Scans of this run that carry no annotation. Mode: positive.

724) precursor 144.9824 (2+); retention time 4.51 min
strong (>30%): 121.966 62.930
medium (5-30%): 144.983 103.956

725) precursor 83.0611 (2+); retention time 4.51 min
strong (>30%): 83.061
medium (5-30%): 89.580 86.364 85.559 78.387 78.365 78.253 77.945 75.088 75.004 74.868 72.040 71.988 71.871 64.416 63.950 61.335 59.160 58.938 55.055 54.194

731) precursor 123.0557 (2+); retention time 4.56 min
strong (>30%): 123.056
medium (5-30%): 96.045 80.050
weak (<5%): 78.035

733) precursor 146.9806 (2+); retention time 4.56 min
strong (>30%): 123.965 64.928
medium (5-30%): 146.981

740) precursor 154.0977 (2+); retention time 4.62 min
strong (>30%): 154.098 95.061
medium (5-30%): 136.087 112.087
weak (<5%): 68.050

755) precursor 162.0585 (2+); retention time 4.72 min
strong (>30%): 162.056 88.040
medium (5-30%): 144.091 75.027
weak (<5%): 144.102

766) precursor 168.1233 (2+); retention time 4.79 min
strong (>30%): 151.097 133.086 93.055 75.045 57.034
medium (5-30%): 150.056 127.050 127.040 126.055 122.060 115.076 95.061 85.958 78.657 78.643 75.333 75.294 59.050
weak (<5%): 121.783 96.226 90.019 85.974

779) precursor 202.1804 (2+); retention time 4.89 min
strong (>30%): 202.180
medium (5-30%): 102.092 84.081 62.061
weak (<5%): 211.346 156.101 155.051 103.467 96.218 94.110 89.652 86.426 86.359 86.097 85.620 85.065 81.902 77.935 58.066 57.071

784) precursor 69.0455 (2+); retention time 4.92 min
strong (>30%): 69.046

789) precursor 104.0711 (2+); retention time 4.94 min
strong (>30%): 86.061 62.061
medium (5-30%): 104.071 97.593 96.222 87.045 85.632 81.871 81.857 78.408 78.364 78.353 78.339 78.324 75.081 75.044 71.959 71.938 69.080 69.035 58.932 58.066

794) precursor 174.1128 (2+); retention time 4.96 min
strong (>30%): 156.102 128.107 100.076
medium (5-30%): 174.113 157.097 115.087 110.097 86.061
weak (<5%): 56.051 55.055

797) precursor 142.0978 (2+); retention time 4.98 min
strong (>30%): 142.098 98.061 96.081 72.082
medium (5-30%): 124.076 114.103 86.061 70.066 69.071 69.034 58.066 55.055
weak (<5%): 57.034

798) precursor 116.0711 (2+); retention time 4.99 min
strong (>30%): 116.071 98.061
medium (5-30%): 71.050 70.066 55.055 55.019
weak (<5%): 57.034

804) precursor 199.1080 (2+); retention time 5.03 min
strong (>30%): 199.108 181.097 156.102
medium (5-30%): 163.087 120.081 108.081 94.066 82.066 70.066
weak (<5%): 182.080 158.081 121.077 86.350

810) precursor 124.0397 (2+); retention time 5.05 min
strong (>30%): 124.040
medium (5-30%): 96.045 80.050
weak (<5%): 96.082 78.035 53.040

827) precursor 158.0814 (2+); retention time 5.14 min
strong (>30%): 158.081 112.076 84.045
medium (5-30%): 140.070 95.050
weak (<5%): 117.074 116.071 84.081 56.050

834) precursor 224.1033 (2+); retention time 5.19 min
strong (>30%): 206.093
medium (5-30%): 189.076 164.083 164.068 122.061 114.067 112.051
weak (<5%): 95.050 83.050

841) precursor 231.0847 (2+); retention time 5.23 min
strong (>30%): 231.084
medium (5-30%): 213.123 116.071
weak (<5%): 213.096 213.075 189.124 171.063 135.117 126.092 112.076 103.643 98.579 89.694 85.625 85.599 85.592 81.706 81.034 78.314 75.046 75.018 70.066

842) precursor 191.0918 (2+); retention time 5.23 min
strong (>30%): 117.055 115.039 99.045 97.029 81.034 71.050 69.034 57.034
medium (5-30%): 191.092 173.080 173.059 163.058 155.070 154.156 113.060 87.045 85.029 78.440 75.045 73.029 59.050 53.039

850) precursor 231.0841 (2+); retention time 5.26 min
strong (>30%): 231.084
medium (5-30%): 213.123
weak (<5%): 213.147 213.095 213.074 195.140 189.123 183.085 171.062 135.117 126.091 116.071 112.076 104.071 89.901 86.364 85.861 84.082 82.092 78.678 78.561 70.066

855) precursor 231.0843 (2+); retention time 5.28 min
strong (>30%): 231.084
medium (5-30%): 213.123 213.075
weak (<5%): 213.146 213.096 195.137 189.123 183.085 171.063 141.074 135.117 126.091 116.071 112.076 94.042 84.081 82.037 81.756 81.034 78.424 70.066 58.936

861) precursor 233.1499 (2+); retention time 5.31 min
strong (>30%): 233.150 86.097 74.061
medium (5-30%): 215.138 187.145 132.102 69.071 56.050

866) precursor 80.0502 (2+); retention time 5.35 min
strong (>30%): 80.050
weak (<5%): 53.039

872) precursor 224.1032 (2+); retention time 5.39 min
strong (>30%): 206.093
medium (5-30%): 164.083 164.069 122.060 112.051
weak (<5%): 114.067

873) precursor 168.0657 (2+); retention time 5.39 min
strong (>30%): 168.066 150.055
medium (5-30%): 122.060 94.066 67.055

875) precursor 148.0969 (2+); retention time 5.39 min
strong (>30%): 130.086 70.066
medium (5-30%): 148.097 107.880 106.087 100.076 97.797 96.225 93.138 93.131 88.910 88.850 88.745 88.077 84.858 84.790 84.761 81.205 77.753 77.712 71.050 70.699

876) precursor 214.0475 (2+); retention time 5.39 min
strong (>30%): 214.049 178.086 168.065 166.086 125.024 98.061
medium (5-30%): 216.501 196.097 153.302 128.071 96.224 93.908 85.571 84.045 81.810 81.804 81.784 81.034 78.292 78.273 78.268 74.995

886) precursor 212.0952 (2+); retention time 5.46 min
strong (>30%): 212.095
weak (<5%): 194.081 168.069 166.086 152.070 134.060 123.011 90.092 88.076 72.082 70.066 59.050 58.066

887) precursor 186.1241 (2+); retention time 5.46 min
strong (>30%): 186.126 140.071 112.076
medium (5-30%): 140.107 114.067 73.066 68.050 55.055
weak (<5%): 126.056 82.066

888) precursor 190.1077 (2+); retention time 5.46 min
strong (>30%): 190.108 172.097 144.138 144.102 102.092 85.065
medium (5-30%): 162.055 148.097 126.128 116.071 116.050 86.061 84.081 70.066 67.055
weak (<5%): 172.133 144.045 130.086 71.050

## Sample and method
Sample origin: Homo sapiens
MS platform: Thermo Q Exactive HF hybrid Orbitrap
Sample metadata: clinical group: peanut allergic; material: feces; chromatography: HILIC; SeQuant ZIC-pHILIC (150 x 2.1 mm,5um); allergic infant: Allergic 8 yrs
Dataset: Stool global metabolite levels in peanut allergy (Part 2)
